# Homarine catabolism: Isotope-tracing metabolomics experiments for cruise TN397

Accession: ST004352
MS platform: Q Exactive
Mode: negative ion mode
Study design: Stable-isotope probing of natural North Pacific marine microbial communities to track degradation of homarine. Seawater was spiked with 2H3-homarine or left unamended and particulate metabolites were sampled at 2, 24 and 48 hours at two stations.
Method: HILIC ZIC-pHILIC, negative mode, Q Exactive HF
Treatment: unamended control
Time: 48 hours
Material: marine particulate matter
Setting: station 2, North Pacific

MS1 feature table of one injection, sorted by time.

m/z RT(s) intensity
115.029 213 1.2e5
169.051 213 1.2e5
117.019 213 1.1e5
139.050 213 1.0e5
213.089 213 9.1e4
187.073 213 8.4e4
93.028 213 8.4e4
199.073 213 8.3e4
174.066 213 8.0e4
228.089 213 7.5e4
155.001 213 7.4e4
196.062 213 7.1e4
96.044 213 6.7e4
230.105 213 5.1e4
149.082 213 5.1e4
172.957 214 6.4e4
103.039 215 2.4e5
199.170 215 6.1e4
134.059 216 8.8e4
251.104 216 8.2e4
205.065 216 6.2e4
61.027 217 9.4e4
139.006 217 7.2e4
109.941 217 6.4e4
61.017 217 6.2e5
256.236 217 1.6e5
473.283 217 5.6e4
134.046 218 1.8e5
87.008 219 3.5e5
183.067 219 9.1e4
205.072 219 6.2e4
139.006 220 7.3e4
155.035 221 8.5e4
147.030 221 7.6e4
119.035 221 7.6e4
243.100 221 6.0e4
93.019 221 5.5e4
92.026 222 6.5e4
123.019 224 8.2e4
116.933 224 6.0e4
61.001 225 5.8e5
115.039 225 4.2e5
91.039 225 6.6e4
214.080 225 5.5e4
100.003 226 1.2e5
139.937 228 6.9e4
212.236 228 5.5e4
191.057 230 5.1e4
214.080 231 9.9e4
173.092 231 9.6e4
95.024 232 5.6e5
134.046 232 3.7e5
152.038 232 2.8e5
104.024 232 2.3e5
213.089 232 1.9e5
129.018 232 1.8e5
94.040 232 1.4e5
191.093 232 1.2e5
79.029 232 1.1e5
150.030 232 1.0e5
85.040 232 9.5e4
203.093 232 8.7e4
248.766 232 8.5e4
211.073 232 8.4e4
176.082 232 8.2e4
117.045 232 8.1e4
172.070 232 8.0e4
110.024 232 7.9e4
230.105 232 7.9e4
311.169 232 7.8e4
187.073 232 7.7e4
218.104 232 7.4e4
110.071 232 7.1e4
105.982 232 6.9e4
126.030 232 6.5e4
131.043 232 6.2e4
205.072 232 5.8e4
137.054 232 5.7e4
192.089 232 5.5e4
250.095 232 5.3e4
132.039 232 5.2e4
113.023 232 5.1e4
188.057 233 9.4e4
115.014 233 6.4e4
221.154 233 6.1e4
179.057 233 6.1e4
61.002 234 2.6e5
61.027 234 1.1e5
115.005 234 5.7e4
207.066 235 3.5e5
172.957 235 8.1e4
93.019 235 6.7e4
170.046 235 5.6e4
164.065 235 5.5e4
226.949 235 5.4e4
278.115 235 5.2e4
193.073 235 5.1e4
244.130 236 2.1e5
284.268 236 1.4e5
211.097 236 9.3e4
128.034 236 6.5e4
61.007 236 5.6e4
96.969 237 4.0e5
95.060 237 1.3e5
169.051 237 1.1e5
220.084 237 1.1e5
96.044 237 9.5e4
189.089 237 8.1e4
159.030 237 7.9e4
251.104 237 7.6e4
108.044 237 6.0e4
301.553 237 5.0e4
172.062 237 2.7e5
184.062 237 1.8e5
135.055 237 1.6e5
200.094 237 1.6e5
160.051 237 1.4e5
156.056 237 1.1e5
155.035 237 1.0e5
146.046 237 1.0e5
143.035 237 8.8e4
174.067 237 8.2e4
237.089 237 6.8e4
176.057 237 6.6e4
178.062 237 6.1e4
243.100 237 6.1e4
205.065 237 6.0e4
154.061 237 5.3e4
227.105 237 5.0e4
202.073 238 1.6e5
80.916 238 8.0e4
168.033 238 5.9e4
119.043 238 5.3e4
227.201 238 5.0e4
238.128 240 5.3e4
82.960 240 5.1e4
170.996 241 7.6e4
293.176 242 6.2e4
239.113 243 6.0e4
201.089 244 7.7e4
150.030 244 7.0e4
149.054 244 6.4e4
99.055 244 5.8e4
171.138 245 6.1e4
116.933 247 6.5e4
114.055 247 6.0e4
137.071 247 5.3e4
249.098 248 6.2e4
78.918 248 5.9e4
111.019 248 6.3e5
311.169 248 7.4e4
131.043 248 6.1e4
203.103 249 1.0e5
123.989 249 5.2e4
164.046 251 1.2e5
112.039 251 6.7e4
176.046 251 5.8e4
151.050 251 5.8e4
139.937 252 7.8e4
62.012 253 1.8e5
336.328 253 8.0e4
235.121 254 1.1e5
84.044 254 9.7e4
146.054 255 1.0e5
82.960 255 8.4e4
119.035 255 7.3e4
146.965 257 1.9e5
150.030 257 7.9e4
226.949 257 7.2e4
124.034 257 5.6e4
62.984 258 3.2e5
273.076 258 1.4e5
61.027 258 1.0e5
95.975 258 7.9e4
103.039 258 5.2e4
209.949 258 3.4e5
61.998 259 1.5e5
61.036 259 1.3e5
114.935 259 1.1e5
61.001 260 6.1e5
63.991 260 6.0e5
157.011 260 7.4e4
205.065 260 7.0e4
213.073 262 1.0e5
61.017 263 5.7e5
78.918 263 6.6e4
138.019 265 8.2e4
101.034 265 7.5e4
61.001 266 3.3e5
61.998 266 1.1e5
88.003 266 9.0e4
171.138 266 6.8e4
248.114 266 6.3e4
200.057 267 7.4e4
150.030 267 7.4e4
105.982 267 5.2e4
113.023 267 5.0e4
122.035 268 5.3e5
177.078 268 3.2e5
135.030 268 1.7e5
